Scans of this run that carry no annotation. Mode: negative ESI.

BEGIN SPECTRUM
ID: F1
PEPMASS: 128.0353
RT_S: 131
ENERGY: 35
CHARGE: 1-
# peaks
[104.602, 3],
[128.035, 100]
END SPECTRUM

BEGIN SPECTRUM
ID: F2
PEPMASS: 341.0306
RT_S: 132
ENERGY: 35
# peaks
[78.958, 23],
[96.960, 100],
[96.969, 64]
END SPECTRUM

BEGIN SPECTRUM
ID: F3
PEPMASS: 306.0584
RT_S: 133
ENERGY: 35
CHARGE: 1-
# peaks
[61.988, 100]
END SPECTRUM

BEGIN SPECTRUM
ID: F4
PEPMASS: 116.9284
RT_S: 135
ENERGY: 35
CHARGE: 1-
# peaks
[73.029, 1],
[99.925, 88],
[116.928, 100]
END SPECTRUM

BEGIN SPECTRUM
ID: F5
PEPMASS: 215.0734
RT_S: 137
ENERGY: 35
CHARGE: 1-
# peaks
[60.955, 1],
[78.958, 1],
[85.029, 1],
[88.040, 1],
[89.024, 2],
[100.933, 4],
[103.039, 2],
[116.928, 7],
[122.893, 3],
[126.948, 1],
[129.036, 100],
[130.050, 2],
[170.975, 2],
[215.072, 85]
END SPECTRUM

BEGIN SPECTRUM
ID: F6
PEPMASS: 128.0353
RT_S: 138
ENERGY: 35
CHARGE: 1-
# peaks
[127.367, 9],
[128.035, 100]
END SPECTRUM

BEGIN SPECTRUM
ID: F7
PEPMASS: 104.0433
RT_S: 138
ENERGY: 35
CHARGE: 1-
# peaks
[56.983, 12],
[77.012, 11],
[104.043, 100]
END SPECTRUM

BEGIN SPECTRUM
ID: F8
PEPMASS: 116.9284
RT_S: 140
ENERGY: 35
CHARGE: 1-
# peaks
[73.029, 1],
[99.925, 92],
[116.928, 100]
END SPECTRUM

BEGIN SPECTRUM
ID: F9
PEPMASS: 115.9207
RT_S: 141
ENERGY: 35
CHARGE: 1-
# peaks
[57.994, 3],
[74.068, 4],
[99.925, 100],
[115.920, 95]
END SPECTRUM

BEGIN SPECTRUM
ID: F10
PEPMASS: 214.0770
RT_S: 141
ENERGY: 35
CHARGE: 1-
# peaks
[55.058, 10],
[61.988, 72],
[64.041, 12],
[78.958, 40],
[84.930, 17],
[85.972, 11],
[96.969, 12],
[128.040, 60],
[140.011, 13],
[151.025, 100],
[151.886, 18],
[177.902, 47],
[214.076, 60]
END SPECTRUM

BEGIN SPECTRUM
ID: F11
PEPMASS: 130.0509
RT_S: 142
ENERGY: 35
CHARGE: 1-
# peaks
[88.040, 100],
[130.050, 8]
END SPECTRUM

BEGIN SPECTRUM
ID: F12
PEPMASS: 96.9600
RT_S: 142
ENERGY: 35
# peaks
[78.958, 61],
[79.957, 37],
[96.959, 100]
END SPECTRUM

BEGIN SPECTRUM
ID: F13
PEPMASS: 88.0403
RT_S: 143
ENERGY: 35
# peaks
[52.578, 57],
[65.700, 62],
[82.542, 53],
[86.015, 48],
[88.040, 100]
END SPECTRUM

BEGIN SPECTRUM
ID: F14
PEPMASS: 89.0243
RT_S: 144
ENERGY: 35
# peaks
[87.008, 1],
[89.024, 100]
END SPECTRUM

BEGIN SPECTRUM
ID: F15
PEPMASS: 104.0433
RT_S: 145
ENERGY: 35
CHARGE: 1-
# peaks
[51.914, 25],
[65.370, 22],
[67.777, 21],
[104.043, 100]
END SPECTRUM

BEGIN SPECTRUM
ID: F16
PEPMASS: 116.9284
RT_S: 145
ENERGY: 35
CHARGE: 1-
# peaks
[99.925, 92],
[100.925, 2],
[116.928, 100]
END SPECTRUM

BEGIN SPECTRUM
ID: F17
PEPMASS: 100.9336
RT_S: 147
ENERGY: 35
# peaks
[50.936, 88],
[53.303, 87],
[61.673, 91],
[64.130, 100],
[68.316, 92],
[68.579, 91],
[72.806, 97],
[75.761, 94],
[76.285, 89],
[85.734, 97]
END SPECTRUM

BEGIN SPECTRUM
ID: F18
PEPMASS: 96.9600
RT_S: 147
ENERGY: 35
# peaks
[78.959, 56],
[79.957, 35],
[96.960, 100]
END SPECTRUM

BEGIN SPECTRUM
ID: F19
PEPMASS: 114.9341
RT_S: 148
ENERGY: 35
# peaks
[71.013, 60],
[76.889, 5],
[97.931, 77],
[114.933, 100]
END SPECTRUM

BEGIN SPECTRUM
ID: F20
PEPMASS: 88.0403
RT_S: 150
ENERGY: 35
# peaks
[54.086, 96],
[81.959, 81],
[83.834, 100]
END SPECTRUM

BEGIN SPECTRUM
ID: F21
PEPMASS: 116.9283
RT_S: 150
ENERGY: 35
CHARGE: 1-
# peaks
[99.925, 100],
[100.925, 2],
[116.928, 96]
END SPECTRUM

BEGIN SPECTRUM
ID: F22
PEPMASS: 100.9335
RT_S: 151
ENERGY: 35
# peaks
[60.305, 90],
[63.419, 100],
[82.382, 92]
END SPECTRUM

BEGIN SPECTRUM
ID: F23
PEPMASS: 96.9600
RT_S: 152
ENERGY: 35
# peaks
[78.958, 54],
[79.957, 35],
[96.960, 100]
END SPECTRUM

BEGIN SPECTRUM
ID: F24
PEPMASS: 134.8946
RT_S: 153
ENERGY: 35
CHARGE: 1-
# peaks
[65.014, 6],
[89.024, 16],
[92.025, 49],
[99.925, 28],
[134.894, 100]
END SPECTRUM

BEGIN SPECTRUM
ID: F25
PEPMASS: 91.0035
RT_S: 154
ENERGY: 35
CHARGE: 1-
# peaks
[51.025, 87],
[51.784, 79],
[54.115, 82],
[59.872, 80],
[66.347, 100],
[69.854, 100],
[86.524, 86]
END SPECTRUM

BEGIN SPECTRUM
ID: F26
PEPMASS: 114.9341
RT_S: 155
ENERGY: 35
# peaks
[71.013, 55],
[84.984, 6],
[97.931, 100],
[114.933, 82]
END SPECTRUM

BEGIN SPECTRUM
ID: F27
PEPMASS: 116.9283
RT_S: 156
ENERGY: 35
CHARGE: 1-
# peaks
[99.925, 97],
[100.925, 1],
[116.928, 100]
END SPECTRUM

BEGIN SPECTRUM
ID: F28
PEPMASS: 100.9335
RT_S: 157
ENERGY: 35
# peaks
[50.364, 97],
[75.249, 100],
[82.931, 100]
END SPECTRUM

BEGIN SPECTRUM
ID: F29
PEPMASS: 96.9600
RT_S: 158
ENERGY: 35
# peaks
[78.959, 55],
[79.957, 39],
[96.959, 100]
END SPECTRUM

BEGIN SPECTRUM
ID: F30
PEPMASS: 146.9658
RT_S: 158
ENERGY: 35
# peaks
[61.988, 100],
[66.061, 7],
[68.880, 8],
[102.931, 44],
[102.937, 8],
[102.948, 9]
END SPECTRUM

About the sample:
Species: Homo sapiens
Instrument: Thermo Fusion Tribrid Orbitrap
Study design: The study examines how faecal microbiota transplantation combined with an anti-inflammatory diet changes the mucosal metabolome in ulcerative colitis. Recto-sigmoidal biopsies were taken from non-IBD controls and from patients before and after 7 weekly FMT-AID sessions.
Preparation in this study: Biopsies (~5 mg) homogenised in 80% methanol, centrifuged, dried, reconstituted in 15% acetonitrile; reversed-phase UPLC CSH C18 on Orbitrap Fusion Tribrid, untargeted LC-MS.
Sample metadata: clinical group: ulcerative colitis; material: colon biopsy; treatment: before FMT-AID; chromatography: Reversed phase; ACQUITY UPLC CSH C18 (100 x 1 mm, 1.7 um)
Project: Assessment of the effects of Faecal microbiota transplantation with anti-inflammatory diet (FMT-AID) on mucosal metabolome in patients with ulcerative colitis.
